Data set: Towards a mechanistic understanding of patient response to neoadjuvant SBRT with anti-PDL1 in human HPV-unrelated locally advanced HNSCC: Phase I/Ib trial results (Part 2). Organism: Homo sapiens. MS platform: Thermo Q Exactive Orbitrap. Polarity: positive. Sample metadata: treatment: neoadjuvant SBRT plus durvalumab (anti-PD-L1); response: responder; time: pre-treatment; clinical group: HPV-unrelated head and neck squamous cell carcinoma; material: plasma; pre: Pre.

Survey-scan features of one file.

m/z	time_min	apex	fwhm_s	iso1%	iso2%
724.258	3.47	1.1e4	3	38	-
254.190	3.47	2.0e3	13	-	-
104.107	3.48	2.7e4	4	-	-
666.368	3.48	1.8e4	3	37	11
659.266	3.48	6.0e3	3	-	-
115.095	3.48	2.4e3	10	-	-
85.067	3.48	1.5e3	5	-	-
103.006	3.48	1.5e3	5	-	-
342.337	3.48	1.4e3	3	-	-
140.082	3.49	5.4e4	2	-	-
296.294	3.49	1.2e4	2	-	-
122.924	3.49	4.2e3	8	-	-
252.195	3.49	2.4e3	14	-	-
213.142	3.49	1.8e3	4	-	-
202.159	3.49	1.3e3	5	-	-
215.089	3.49	1.3e3	5	-	-
145.985	3.50	2.0e5	9	-	-
336.326	3.50	9.8e4	2	19	-
105.953	3.50	6.3e4	5	-	-
369.351	3.50	3.1e4	4	29	-
228.196	3.50	1.3e4	16	-	-
213.146	3.50	1.0e4	16	-	-
158.154	3.50	7.2e3	16	-	-
176.143	3.50	6.8e3	5	-	-
226.180	3.50	6.7e3	15	-	-
200.070	3.50	5.0e3	15	-	-
123.941	3.50	3.0e3	4	-	-
226.035	3.50	2.8e3	11	-	-
132.102	3.50	2.7e3	17	-	-
152.047	3.50	2.3e3	4	-	-
184.112	3.50	2.2e3	15	-	-
192.138	3.50	2.2e3	8	-	-
148.987	3.50	1.7e3	8	-	-
725.528	3.50	1.5e3	4	-	-
171.149	3.51	3.1e4	51	-	-
136.022	3.51	2.1e4	37	11	-
768.589	3.51	1.6e4	3	-	-
766.573	3.51	1.3e4	4	58	-
332.331	3.51	1.3e4	8	25	-
281.164	3.51	1.2e4	46	26	-
732.553	3.51	1.0e4	3	-	-
794.605	3.51	7.9e3	4	-	-
305.303	3.51	6.1e3	3	-	-
233.110	3.51	5.5e3	13	-	-
116.107	3.51	5.2e3	42	-	-
360.362	3.51	4.9e3	3	-	-
368.425	3.51	4.4e3	4	-	-
550.628	3.51	3.8e3	5	-	-
792.588	3.51	3.6e3	11	-	-
326.378	3.51	3.6e3	7	-	-
742.574	3.51	3.1e3	5	-	-
132.035	3.51	2.9e3	11	-	-
148.112	3.51	2.7e3	9	-	-
179.064	3.51	2.4e3	7	-	-
70.048	3.51	2.3e3	6	-	-
763.594	3.51	2.2e3	8	-	-
164.143	3.51	2.2e3	4	-	-
139.050	3.51	1.7e3	13	-	-
429.319	3.51	1.4e3	5	-	-
774.598	3.51	1.4e3	3	-	-
778.536	3.51	1.4e3	3	-	-
84.057	3.52	1.1e4	2	-	-
299.110	3.52	2.1e3	15	-	-
140.996	3.52	2.0e3	12	-	-
180.138	3.52	1.9e3	6	-	-
91.504	3.52	1.2e3	6	-	-
135.117	3.52	2.4e3	12	-	-
285.334	3.52	2.3e3	9	-	-
252.174	3.52	2.1e3	16	-	-
103.955	3.53	1.0e5	6	-	-
130.086	3.53	2.9e3	14	-	-
172.103	3.53	2.3e3	19	-	-
225.138	3.53	1.8e3	5	-	-
145.127	3.53	1.1e3	4	-	-
138.091	3.54	1.6e3	4	-	-
96.064	3.55	2.2e3	7	-	-
131.082	3.55	1.5e3	3	-	-
116.082	3.55	1.5e3	3	-	-
298.347	3.56	2.3e3	5	-	-
201.073	3.56	1.3e3	4	-	-
196.016	3.56	1.2e3	4	-	-
100.063	3.57	2.0e4	4	-	-
124.050	3.57	8.0e3	6	-	-
108.056	3.57	4.3e3	5	-	-
180.096	3.57	3.2e3	5	-	-
112.519	3.57	2.6e3	8	-	-
121.063	3.57	2.4e3	6	-	-
340.348	3.57	1.6e3	3	-	-
153.090	3.57	1.4e3	6	-	-
144.138	3.57	1.4e3	4	-	-
212.164	3.58	2.0e3	7	-	-
125.107	3.58	1.7e3	7	-	-
85.067	3.58	1.6e3	8	-	-
110.522	3.58	1.5e3	8	-	-
98.961	3.58	1.5e3	6	-	-
187.071	3.58	1.2e3	5	-	-
136.087	3.59	1.6e4	4	-	-
98.071	3.59	1.4e4	4	-	-
122.071	3.59	1.2e4	3	-	-
161.082	3.59	8.4e3	3	-	-
